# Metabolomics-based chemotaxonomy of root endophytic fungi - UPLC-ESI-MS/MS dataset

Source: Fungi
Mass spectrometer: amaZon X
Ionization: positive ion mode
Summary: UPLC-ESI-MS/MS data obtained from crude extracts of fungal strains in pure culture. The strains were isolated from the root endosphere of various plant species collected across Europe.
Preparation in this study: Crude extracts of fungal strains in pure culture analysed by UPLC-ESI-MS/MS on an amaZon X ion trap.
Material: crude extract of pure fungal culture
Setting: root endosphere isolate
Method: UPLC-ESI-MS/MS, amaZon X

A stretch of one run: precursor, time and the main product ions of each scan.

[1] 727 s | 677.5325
# ≤ 10 %
218.1137 232.1523 236.1190 368.1366 450.2455 464.2561 481.2514 551.2496 565.3053
# 10–40 %
337.1664 351.1878 354.1178 449.1814 463.2270 550.2864 564.2567
# > 40 %
336.1523 350.1781 549.2581 563.2566

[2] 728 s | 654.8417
# ≤ 10 %
186.1638 197.1406 243.1156 296.3671 314.1430 340.1786 393.2433 398.4243 428.3100 445.1048 459.2395 528.2560 540.8994 542.1072 542.3121 576.0219 618.1631 618.4944 627.3107 634.7373 635.1296 635.3730 636.5150 637.2370
# 10–40 %
211.1970 228.1167 427.2037 441.2411 442.2882 527.2388 541.2286 626.2631 637.5323
# > 40 %
196.1228 210.1512 214.1290

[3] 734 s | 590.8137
# ≤ 10 %
165.1503 231.1645 249.1670 297.3390 312.2078 338.2106 351.3283 481.4519 492.4470 554.5630 573.3480
# 10–40 %
294.2602 296.3410 572.4952
# > 40 %
479.4116 480.4350

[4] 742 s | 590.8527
# ≤ 10 %
222.1362 292.2284 294.2180 296.3524 310.2713 312.2017 325.0536 350.1620 389.2532 393.2316 420.4232 424.3320 425.2613 451.1874 478.3227 481.4115 492.4639 534.3986 538.1154 543.1500 544.4819 545.0676 556.3295 558.3085 572.5967 574.6003 575.1139
# 10–40 %
427.2917 428.2692 480.4364 561.9811 571.3557 572.4404 573.4158 574.3123
# > 40 %
479.3844

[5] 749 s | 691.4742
# ≤ 10 %
218.0826 233.1182 250.2003 337.1921 352.1458 354.1603 368.1989 464.2910 477.2326 565.2084 672.3367
# 10–40 %
232.1254 336.1071 351.1256 463.2128 564.2799 578.2561
# > 40 %
350.1668 563.2842 577.3005

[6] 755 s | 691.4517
# ≤ 10 %
218.1051 233.1364 250.0747 337.1744 354.1245 464.2509 565.2368 579.2590 672.2995
# 10–40 %
232.1093 336.1538 351.1750 368.1724 463.2565 477.2799 564.2529 578.2556
# > 40 %
350.1802 563.2418 577.2650

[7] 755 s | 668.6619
# ≤ 10 %
200.0182 200.2084 328.2395 455.1755 542.2599 553.4231 555.3152 556.2344 631.3616 634.3344 641.3412 649.3599 651.4362
# 10–40 %
196.0852 211.1801 214.0969 228.1166 441.2314 541.2518 640.2680 650.4175
# > 40 %
210.1253

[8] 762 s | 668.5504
# ≤ 10 %
289.1103 328.2161 407.1080 621.4895 623.1572 633.2455 634.5731 649.1260
# 10–40 %
196.1741 211.1467 214.1393 228.1466 441.2424 455.3583 541.2684 542.1912 556.2604 595.4016 596.3824 631.4067 634.3381 640.2601 647.6948 648.4667 649.3802 650.3281 650.6433 651.4684 656.6462 656.9794 657.2714 657.7545 659.1959 663.5286
# > 40 %
210.1595 555.3250

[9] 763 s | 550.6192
# ≤ 10 %
179.0948 296.3243 297.3164 336.3399 365.7464 423.3047 437.1960 450.0223 463.3129 504.3244 506.4902 507.4671 511.2456 531.4438 533.4570 534.4693 540.8489 542.7719 543.4594
# 10–40 %
161.1298 355.3972 532.4162 541.8549 542.3511
# > 40 %
354.3794

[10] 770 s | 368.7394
# ≤ 10 %
257.1586 346.6782 349.2303 350.1216 350.3722
# 10–40 %
297.2629 324.3874
# > 40 %
296.3054

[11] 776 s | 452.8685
# ≤ 10 %
267.2509 283.1516 382.3694 418.2570
# 10–40 %
172.1520 184.1743 239.1246 269.0488 281.0919 284.2076 286.2284 295.1527 310.3265 311.1786 326.1346 327.0919 381.1254 391.2949 409.2212 410.2171 419.2406 431.7222 432.2483 432.9373 433.3054 434.0192 434.4498 436.3062 450.6777 451.3484
# > 40 %
285.1528 309.1155 325.1592 411.1822 413.1810 435.2944

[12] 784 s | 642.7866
# ≤ 10 %
221.0048 223.0513 343.2248 416.2969 528.3337 528.5229 529.5084 581.0861 627.3992
# 10–40 %
415.2277 626.3009
# > 40 %
625.3389

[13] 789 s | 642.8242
# ≤ 10 %
265.0796 299.1834 309.0796 343.0403 353.1806 375.2538 376.2047 416.2018 459.1953 530.3953 530.5872 555.8347 623.4489 624.0867 624.4788 624.7582
# 10–40 %
415.2032 529.5042 626.3528
# > 40 %
528.4797 625.3796

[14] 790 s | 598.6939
# ≤ 10 %
221.1030 299.0049 372.1631 579.4737 580.4401 583.3578
# 10–40 %
371.1976 582.2630
# > 40 %
581.3416

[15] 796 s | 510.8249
# ≤ 10 %
296.3383 311.2780 327.1152 380.3621 398.3823 429.3271 492.3768 495.2863
# 10–40 %
256.3001 283.2120 494.3172
# > 40 %
493.3291

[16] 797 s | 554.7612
# ≤ 10 %
177.0625 221.0710 343.2053 344.2425 371.1471 431.0537 504.4081 506.5644 509.1715 513.1026 535.4532 536.4877
# 10–40 %
327.1434 505.5367 525.0198 526.0212 538.3115
# > 40 %
537.3626 539.0179

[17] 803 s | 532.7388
# ≤ 10 %
236.2305 297.3110 314.3643 496.4461 516.4531
# > 40 %
514.4753 515.4449

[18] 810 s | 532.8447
# ≤ 10 %
297.2936 314.3583 318.1417 324.3554 417.7362 452.3427 452.5435 453.7576 485.4867
# 10–40 %
296.3457 513.4338 515.4655 516.3831
# > 40 %
514.4595

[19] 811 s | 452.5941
# ≤ 10 %
184.8929 297.3203 308.3101 339.3666 341.2478 362.3408 417.1408 432.7954
# 10–40 %
239.1336 310.3163 338.3376 381.4039 434.3948 436.3245
# > 40 %
296.3063 380.4142 435.3212

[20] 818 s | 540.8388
# ≤ 10 %
285.2962 327.1460 479.3965 485.2910 511.0051
# 10–40 %
257.2748 283.2882 284.2836 312.2756 522.3630 523.3466 524.2829
# > 40 %
256.2629 311.3026

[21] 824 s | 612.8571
# ≤ 10 %
270.9958 284.9869 308.0978 311.3156 313.0246 314.2129 356.8881 357.1425 373.0362 396.3058 467.2961 551.1941 553.0445 553.4556 555.4307 556.4338 562.4913 567.2645 576.4577 577.1281 577.7776 579.3989 593.4153 595.9398
# 10–40 %
256.1699 284.2261 307.2608 354.9771 356.0587 371.2729 415.2109 596.3218 597.4020
# > 40 %
255.2336 283.2877 595.3671

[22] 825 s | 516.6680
# ≤ 10 %
295.1912 355.2651 368.2622 384.2508 444.4611 452.8022 469.2631 471.4414 497.3014 498.3396 505.8931
# 10–40 %
297.2502 499.4173 500.3970
# > 40 %
296.3282

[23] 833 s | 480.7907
# ≤ 10 %
298.3570 324.3408 435.2641 461.3794 462.3735
# 10–40 %
283.1302 297.3228 464.3024 465.2937
# > 40 %
296.3245 463.3590

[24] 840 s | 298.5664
# 10–40 %
111.1471 119.1464 148.0846 149.9904 158.1780 184.1465 231.1157 234.9596 256.0843 263.2722 268.9904 269.2158 270.2408 274.7409 280.2759 280.9852 282.0218
# > 40 %
123.1542 211.0843 232.9310 243.0531 250.7584 251.0134 252.7933 268.1370 279.2382

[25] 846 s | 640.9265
# ≤ 10 %
285.3162
# 10–40 %
284.2874 528.5008
# > 40 %
283.2286

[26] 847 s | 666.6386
# ≤ 10 %
281.2309 311.2491 384.3326 553.1810 609.3497
# 10–40 %
284.2404 310.2815
# > 40 %
283.2893 309.2629

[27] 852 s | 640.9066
# ≤ 10 %
255.1033 311.2397 384.2855 622.2324 623.4315 624.3315
# 10–40 %
284.2486
# > 40 %
283.2667 528.4733

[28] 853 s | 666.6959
# ≤ 10 %
236.1847 311.2781 314.3740 382.3106 497.1834 519.2049 550.3636 551.2294 552.3859 607.4113 613.2485 620.6145 621.1733 646.6962 647.4256 651.2828
# 10–40 %
296.3458 297.3065 310.2438 324.2724 326.2600 327.2844 353.3626 354.2894 372.3557 553.3166 608.3484 609.3131 620.3716 631.6241 632.6148 649.3021
# > 40 %
283.2813 309.2352 649.6649 650.6851

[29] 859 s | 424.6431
# ≤ 10 %
338.3066 360.3467 378.3282 388.2992 396.3794 405.3159 408.3408
# 10–40 %
296.3384 350.3842 407.3751
# > 40 %
406.3430

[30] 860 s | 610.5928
# ≤ 10 %
269.9124 284.9609
# 10–40 %
268.9202 356.0327 357.0069
# > 40 %
355.0317
